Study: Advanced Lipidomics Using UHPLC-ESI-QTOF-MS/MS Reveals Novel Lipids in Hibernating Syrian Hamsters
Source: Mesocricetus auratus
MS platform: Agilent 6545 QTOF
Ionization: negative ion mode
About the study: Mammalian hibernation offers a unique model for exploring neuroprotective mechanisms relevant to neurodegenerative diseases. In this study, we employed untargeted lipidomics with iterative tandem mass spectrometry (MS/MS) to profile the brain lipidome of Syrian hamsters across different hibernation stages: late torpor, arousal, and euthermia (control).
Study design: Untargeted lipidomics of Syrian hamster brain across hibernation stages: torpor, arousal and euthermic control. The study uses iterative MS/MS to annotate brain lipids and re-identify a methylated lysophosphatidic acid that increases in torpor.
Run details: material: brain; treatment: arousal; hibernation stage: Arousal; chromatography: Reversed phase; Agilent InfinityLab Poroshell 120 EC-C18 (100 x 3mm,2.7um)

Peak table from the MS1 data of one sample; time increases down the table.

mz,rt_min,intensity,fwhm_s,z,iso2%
109.040,0.77,1.3e3,4,-,-
311.180,0.77,1.3e3,2,-,-
263.094,0.77,1.2e3,6,-,-
132.067,0.77,1.2e3,4,-,-
396.127,0.77,1.1e3,5,-,-
297.166,0.77,1.0e3,2,-,-
232.023,0.77,9.6e2,3,-,-
428.275,0.77,9.4e2,6,-,-
137.034,0.78,5.2e3,2,-,-
153.055,0.78,2.2e3,10,-,-
246.038,0.78,2.0e3,3,-,-
169.050,0.78,1.8e3,6,-,-
363.131,0.78,1.7e3,3,-,-
107.036,0.78,1.7e3,3,-,-
169.986,0.78,1.7e3,7,-,-
158.989,0.78,1.6e3,5,-,-
287.089,0.78,1.3e3,2,-,-
371.132,0.78,1.0e3,3,-,-
302.076,0.78,9.6e2,3,-,-
108.021,0.79,4.4e3,11,-,-
200.129,0.79,3.0e3,5,-,-
143.107,0.79,2.4e3,6,-,-
277.074,0.79,2.2e3,4,-,-
187.097,0.79,2.1e3,5,-,-
131.045,0.79,2.0e3,8,-,-
293.102,0.79,1.7e3,7,-,-
135.081,0.79,1.5e3,7,-,-
237.077,0.79,1.5e3,6,-,-
369.173,0.79,1.4e3,3,-,-
203.081,0.79,1.3e3,3,-,-
279.086,0.79,1.3e3,4,-,-
249.076,0.79,9.9e2,2,-,-
291.121,0.79,9.8e2,5,-,-
258.076,0.79,9.6e2,4,-,-
167.036,0.79,9.2e2,4,-,-
114.024,0.80,3.9e3,4,-,-
205.052,0.80,2.8e3,4,-,-
212.090,0.80,2.4e3,3,-,-
253.107,0.80,2.2e3,9,-,-
228.064,0.80,2.2e3,4,-,-
283.117,0.80,1.8e3,9,-,-
310.150,0.80,1.8e3,3,-,-
117.036,0.80,1.7e3,2,-,-
280.983,0.80,1.5e3,5,-,-
181.051,0.80,1.3e3,4,-,-
286.102,0.80,1.2e3,5,-,-
126.058,0.80,1.1e3,2,-,-
242.103,0.80,1.1e3,2,-,-
337.127,0.80,1.0e3,3,-,-
246.075,0.80,9.6e2,3,-,-
125.097,0.81,8.1e3,4,-,-
167.071,0.81,2.6e3,6,-,-
109.029,0.81,2.5e3,8,-,-
147.045,0.81,2.5e3,5,-,-
209.081,0.81,2.1e3,6,-,-
123.081,0.81,1.9e3,6,-,-
195.065,0.81,1.6e3,5,-,-
217.107,0.81,1.6e3,4,-,-
251.092,0.81,1.4e3,8,-,-
161.059,0.81,1.3e3,4,-,-
177.055,0.81,1.3e3,6,-,-
169.123,0.81,1.3e3,8,-,-
367.141,0.81,1.3e3,3,-,-
159.080,0.81,1.2e3,4,-,-
242.176,0.81,1.1e3,2,-,-
349.127,0.81,1.1e3,5,-,-
333.132,0.81,1.1e3,5,-,-
353.122,0.81,1.0e3,6,-,-
309.134,0.81,9.4e2,8,-,-
298.137,0.81,9.3e2,3,-,-
338.244,0.81,6.7e3,11,-,-
228.124,0.81,6.2e3,3,1,-
165.055,0.81,4.0e3,5,-,-
137.060,0.81,3.7e3,5,-,-
115.076,0.81,3.4e3,5,-,-
201.113,0.81,3.3e3,4,-,-
159.103,0.81,3.2e3,3,-,-
223.097,0.81,3.1e3,7,-,-
127.113,0.81,3.0e3,5,-,-
295.118,0.81,2.9e3,6,-,-
139.040,0.81,2.8e3,7,-,-
149.060,0.81,2.5e3,6,-,-
451.329,0.81,2.4e3,8,-,-
123.045,0.81,2.3e3,7,-,-
125.061,0.81,2.3e3,6,-,-
213.113,0.81,2.2e3,4,-,-
141.092,0.81,2.1e3,9,-,-
121.066,0.81,2.0e3,5,-,-
107.050,0.81,1.9e3,8,-,-
231.102,0.81,1.9e3,7,-,-
262.050,0.81,1.9e3,3,-,-
201.076,0.81,1.9e3,4,-,-
265.107,0.81,1.6e3,7,-,-
165.091,0.81,1.6e3,9,-,-
333.167,0.81,1.5e3,5,-,-
261.112,0.81,1.5e3,7,-,-
321.133,0.81,1.5e3,6,-,-
307.119,0.81,1.4e3,2,-,-
217.122,0.81,1.4e3,11,-,-
339.144,0.81,1.4e3,6,-,-
330.979,0.81,1.4e3,4,-,-
255.124,0.81,1.2e3,8,-,-
269.032,0.81,1.2e3,4,-,-
133.066,0.81,1.2e3,6,-,-
303.122,0.81,1.1e3,3,-,-
259.093,0.81,1.1e3,3,-,-
249.026,0.81,1.1e3,4,-,-
170.119,0.81,1.0e3,4,-,-
195.102,0.82,7.2e3,4,1,-
399.202,0.82,6.4e3,4,1,-
235.097,0.82,5.1e3,3,1,-
177.092,0.82,3.6e3,6,-,-
249.112,0.82,3.5e3,5,-,-
253.082,0.82,3.1e3,3,-,-
181.086,0.82,2.7e3,4,-,-
277.108,0.82,2.6e3,4,-,-
189.092,0.82,2.6e3,4,-,-
221.081,0.82,2.5e3,5,-,-
233.118,0.82,2.5e3,6,-,-
279.123,0.82,2.2e3,6,-,-
385.222,0.82,2.2e3,7,1,-
276.067,0.82,2.2e3,2,-,-
163.076,0.82,2.0e3,8,-,-
403.174,0.82,2.0e3,5,-,-
211.097,0.82,1.7e3,6,-,-
379.175,0.82,1.5e3,7,-,-
596.248,0.82,1.5e3,4,-,-
207.066,0.82,1.3e3,7,-,-
305.136,0.82,1.3e3,5,-,-
451.198,0.82,1.3e3,6,-,-
113.097,0.82,1.3e3,12,-,-
435.198,0.82,1.2e3,6,-,-
192.988,0.82,1.2e3,2,-,-
335.148,0.82,1.2e3,8,-,-
395.170,0.82,1.2e3,4,-,-
247.096,0.82,1.2e3,5,-,-
137.097,0.82,1.2e3,11,-,-
203.106,0.82,1.2e3,8,-,-
188.972,0.82,1.1e3,8,-,-
562.244,0.82,9.3e2,3,-,-
363.181,0.83,7.0e3,4,1,-
407.207,0.83,3.1e3,6,1,-
228.160,0.83,2.6e3,3,-,-
267.124,0.83,2.3e3,6,-,-
205.086,0.83,2.1e3,5,-,-
239.128,0.83,2.0e3,8,-,-
387.180,0.83,2.0e3,4,-,-
151.076,0.83,2.0e3,9,-,-
191.071,0.83,1.7e3,5,-,-
580.251,0.83,1.6e3,4,-,-
419.176,0.83,1.5e3,4,-,-
139.113,0.83,1.5e3,7,-,-
215.128,0.83,1.4e3,6,-,-
487.305,0.83,1.3e3,12,-,-
578.237,0.83,1.3e3,5,-,-
175.075,0.83,1.3e3,5,-,-
419.206,0.83,1.1e3,4,-,-
167.970,0.83,1.0e3,7,-,-
417.212,0.83,9.7e2,7,-,-
511.219,0.83,9.6e2,4,-,-
323.149,0.83,9.4e2,6,-,-
423.162,0.83,9.3e2,6,-,-
239.068,0.84,7.7e3,2,-,-
173.118,0.84,6.5e3,3,-,-
347.186,0.84,5.8e3,8,1,-
121.029,0.84,4.3e3,3,-,-
393.227,0.84,3.4e3,7,1,-
345.170,0.84,3.1e3,4,1,-
409.222,0.84,2.6e3,5,1,-
427.232,0.84,2.5e3,5,-,-
193.087,0.84,2.3e3,8,-,-
297.134,0.84,1.9e3,8,-,-
245.139,0.84,1.5e3,6,-,-
268.164,0.84,1.5e3,2,-,-
370.231,0.84,1.4e3,7,-,-
290.140,0.84,1.3e3,4,-,-
380.976,0.84,1.3e3,3,-,-
341.197,0.84,1.2e3,4,-,-
417.189,0.84,1.1e3,3,-,-
245.118,0.84,1.1e3,6,-,-
465.209,0.84,1.1e3,6,-,-
433.188,0.84,1.1e3,3,-,-
588.258,0.84,1.1e3,4,-,-
560.228,0.84,1.1e3,2,-,-
293.139,0.84,9.9e2,8,-,-
255.159,0.84,9.8e2,5,-,-
207.999,0.84,9.6e2,4,-,-
467.227,0.84,9.5e2,3,-,-
624.278,0.84,9.3e2,2,-,-
229.144,0.85,6.2e3,3,-,-
377.232,0.85,4.0e3,9,-,-
307.141,0.85,3.8e3,3,-,-
265.145,0.85,2.9e3,5,-,-
389.195,0.85,2.9e3,6,1,-
263.129,0.85,2.8e3,5,-,-
144.045,0.85,2.5e3,5,-,-
411.238,0.85,2.5e3,5,-,-
564.257,0.85,2.2e3,5,1,-
546.247,0.85,1.9e3,3,-,-
299.149,0.85,1.7e3,7,-,-
425.217,0.85,1.5e3,10,-,-
371.184,0.85,1.4e3,7,-,-
153.128,0.85,1.4e3,5,-,-
401.216,0.85,1.2e3,7,-,-
437.216,0.85,1.2e3,12,-,-
309.171,0.85,1.1e3,7,-,-
497.239,0.85,1.1e3,3,-,-
411.202,0.85,1.1e3,8,-,-
357.156,0.85,1.0e3,6,-,-
149.097,0.85,9.8e2,7,-,-
271.131,0.85,9.7e2,2,-,-
481.205,0.85,9.4e2,10,-,-
197.118,0.86,3.8e3,9,-,-
209.118,0.86,3.6e3,8,-,-
219.102,0.86,2.9e3,3,-,-
354.236,0.86,2.1e3,6,-,-
168.042,0.86,1.8e3,8,-,-
343.212,0.86,1.6e3,6,-,-
374.218,0.86,1.6e3,10,-,-
253.144,0.86,1.5e3,8,-,-
131.035,0.86,1.3e3,8,-,-
574.278,0.86,1.2e3,4,-,-
421.221,0.86,1.1e3,7,-,-
129.092,0.86,3.2e3,9,-,-
227.128,0.86,3.2e3,7,-,-
281.139,0.86,2.5e3,7,-,-
256.156,0.86,1.7e3,4,-,-
283.154,0.86,1.7e3,7,-,-
548.262,0.86,1.6e3,8,1,-
413.215,0.86,1.3e3,7,-,-
323.186,0.86,1.1e3,10,-,-
195.050,0.86,1.1e3,10,-,-
459.221,0.86,1.1e3,2,-,-
566.271,0.86,9.7e2,5,-,-
375.217,0.87,8.0e3,7,1,-
368.059,0.87,7.5e3,3,-,-
100.933,0.87,6.8e3,13,-,-
214.145,0.87,5.2e3,3,-,-
168.103,0.87,2.2e3,3,-,-
359.171,0.87,2.1e3,3,-,-
251.128,0.87,2.1e3,8,-,-
199.133,0.87,1.9e3,8,-,-
269.139,0.87,1.6e3,9,-,-
329.167,0.87,1.4e3,4,-,-
343.176,0.87,1.4e3,4,-,-
158.975,0.87,1.2e3,12,-,-
215.144,0.87,9.6e2,6,-,-
353.233,0.88,8.1e3,6,-,-
187.133,0.88,6.4e3,3,-,-
287.151,0.88,3.7e3,3,-,-
231.160,0.88,3.7e3,2,-,-
223.133,0.88,3.0e3,7,-,-
325.200,0.88,2.9e3,10,1,-
221.154,0.88,2.5e3,3,-,-
242.176,0.88,2.5e3,2,-,-
247.134,0.88,2.4e3,9,-,-
191.108,0.88,2.1e3,7,-,-
235.134,0.88,2.0e3,8,-,-
395.206,0.88,1.8e3,12,-,-
387.191,0.88,1.8e3,2,-,-
241.145,0.88,1.7e3,5,-,-
341.159,0.88,1.5e3,6,-,-
283.191,0.88,1.3e3,9,-,-
369.228,0.89,6.3e3,8,-,-
207.102,0.89,5.4e3,4,1,-
221.118,0.89,4.7e3,7,1,-
303.145,0.89,3.6e3,3,-,-
243.124,0.89,3.2e3,4,-,-
181.123,0.89,3.2e3,5,-,-
155.107,0.89,2.9e3,7,-,-
397.221,0.89,1.7e3,8,-,-
355.191,0.89,1.6e3,8,1,-
163.112,0.89,1.6e3,8,-,-
165.128,0.89,1.3e3,9,-,-
193.123,0.89,1.3e3,12,-,-
281.175,0.89,1.2e3,8,-,-
378.235,0.89,1.2e3,7,-,-
101.934,0.89,1.0e3,9,-,-
178.063,0.89,9.5e2,2,-,-
307.190,0.90,6.4e3,4,1,-
225.113,0.90,5.7e3,3,1,-
183.102,0.90,4.0e3,4,1,-
315.196,0.90,2.6e3,4,1,-
187.112,0.90,2.2e3,3,-,-
269.190,0.90,1.7e3,6,-,-
199.097,0.90,1.7e3,15,-,-
285.134,0.90,1.6e3,7,-,-
177.128,0.90,1.1e3,7,-,-
526.277,0.90,1.0e3,6,-,-
514.324,0.90,1.0e3,10,-,-
153.092,0.91,4.7e3,3,-,-
167.143,0.91,4.2e3,3,-,-
313.180,0.91,2.1e3,5,-,-
237.112,0.91,1.7e3,9,-,-
267.159,0.91,1.6e3,6,-,-
287.201,0.91,1.1e3,8,-,-
449.197,0.91,9.7e2,3,-,-
165.054,0.91,4.0e3,3,1,-
179.107,0.91,3.4e3,9,-,-
213.149,0.91,2.1e3,5,-,-
186.113,0.91,1.8e3,3,-,-
381.263,0.91,1.5e3,5,-,-
361.200,0.91,1.2e3,6,-,-
195.139,0.91,9.9e2,4,-,-
358.210,0.91,9.8e2,10,-,-
203.144,0.91,9.4e2,5,-,-
345.228,0.92,5.0e3,3,1,-
213.055,0.92,3.8e3,5,1,-
167.107,0.92,3.5e3,4,1,-
219.138,0.92,3.4e3,5,-,-
381.227,0.92,3.1e3,5,1,-
295.191,0.92,1.6e3,7,-,-
197.060,0.92,9.5e2,4,-,-
237.149,0.93,4.7e3,4,1,-
143.107,0.93,3.7e3,3,-,-
312.226,0.93,3.3e3,7,-,-
289.180,0.93,2.5e3,4,1,-
377.197,0.93,1.9e3,7,1,-
439.233,0.93,1.6e3,10,-,-
231.138,0.93,1.3e3,3,-,-
451.232,0.93,1.1e3,10,-,-
455.227,0.93,9.4e2,9,-,-
395.243,0.94,2.9e3,12,-,-
152.034,0.94,2.0e3,3,-,-
249.149,0.95,2.7e3,6,-,-
270.171,0.95,1.1e3,2,-,-
331.191,0.96,7.9e3,8,1,-
379.248,0.96,4.0e3,8,1,-
441.249,0.96,1.8e3,9,-,-
154.062,0.97,3.3e3,21,-,-
363.253,0.97,2.2e3,4,1,-
277.181,0.98,3.7e3,3,1,-
205.123,0.98,1.6e3,12,-,-
255.196,0.98,1.5e3,4,-,-
251.164,0.98,9.8e2,4,-,-
359.222,0.99,7.5e3,10,1,-
327.217,0.99,5.4e3,8,1,-
373.201,0.99,3.9e3,3,-,-
337.237,0.99,3.7e3,3,-,-
361.237,0.99,3.1e3,4,1,-
379.211,0.99,3.1e3,3,1,-
357.208,0.99,3.1e3,11,-,-
291.197,0.99,2.3e3,15,1,-
355.248,0.99,1.9e3,11,-,-
425.254,0.99,1.6e3,4,-,-
299.222,0.99,1.6e3,7,-,-
317.212,0.99,1.5e3,3,-,-
371.242,0.99,1.4e3,11,-,-
405.227,0.99,1.4e3,10,-,-
341.269,0.99,1.4e3,3,-,-
241.180,0.99,1.3e3,7,-,-
293.211,0.99,1.3e3,7,-,-
357.264,0.99,1.3e3,6,-,-
409.259,0.99,1.2e3,4,-,-
341.210,0.99,1.2e3,3,-,-
443.263,0.99,1.1e3,6,1,-
423.237,0.99,1.1e3,11,-,-
397.258,0.99,1.1e3,11,-,-
253.181,0.99,1.0e3,3,-,-
341.232,0.99,1.0e3,6,-,-
275.164,0.99,1.0e3,5,-,-
315.215,0.99,9.5e2,6,-,-
279.195,0.99,9.4e2,4,-,-
303.083,0.99,9.4e2,12,-,-
339.251,1.00,2.5e3,5,1,-
297.206,1.00,1.3e3,10,-,-
363.216,1.00,1.2e3,3,-,-
257.175,1.00,1.1e3,3,-,-
365.232,1.00,9.7e2,3,-,-
215.165,1.00,9.2e2,4,-,-
285.206,1.01,2.5e3,6,-,-
191.019,1.01,1.5e3,11,-,-
409.107,1.01,2.5e3,5,1,-
173.104,1.01,2.2e3,20,-,-
268.199,1.01,1.2e3,12,-,-
179.056,1.02,2.1e3,11,-,-
267.196,1.05,7.3e3,8,-,-
131.082,1.05,1.4e3,23,-,-
1006.009,1.05,1.3e3,90,1,-
161.006,1.06,2.6e3,24,-,-
207.139,1.09,1.1e3,5,-,-
271.227,1.10,1.4e3,8,-,-
315.253,1.11,1.9e3,8,1,-
171.138,1.11,7.1e3,3,1,-
145.098,1.11,2.0e3,32,-,-
325.217,1.12,1.7e3,7,-,-
297.222,1.12,1.7e3,2,1,-
359.222,1.13,5.1e3,10,1,-
283.227,1.14,7.6e3,4,1,-
194.082,1.14,1.2e3,5,-,-
263.165,1.14,9.6e2,3,-,-
281.212,1.15,5.6e3,9,1,-
445.295,1.15,2.8e3,4,1,12
299.222,1.15,2.2e3,10,1,-
289.086,1.15,2.1e3,4,-,-
216.978,1.15,1.1e3,33,-,-
298.931,1.15,9.6e2,30,-,-
113.097,1.17,1.3e3,3,-,-
301.217,1.18,3.7e3,3,1,-
219.139,1.19,1.3e3,6,-,-
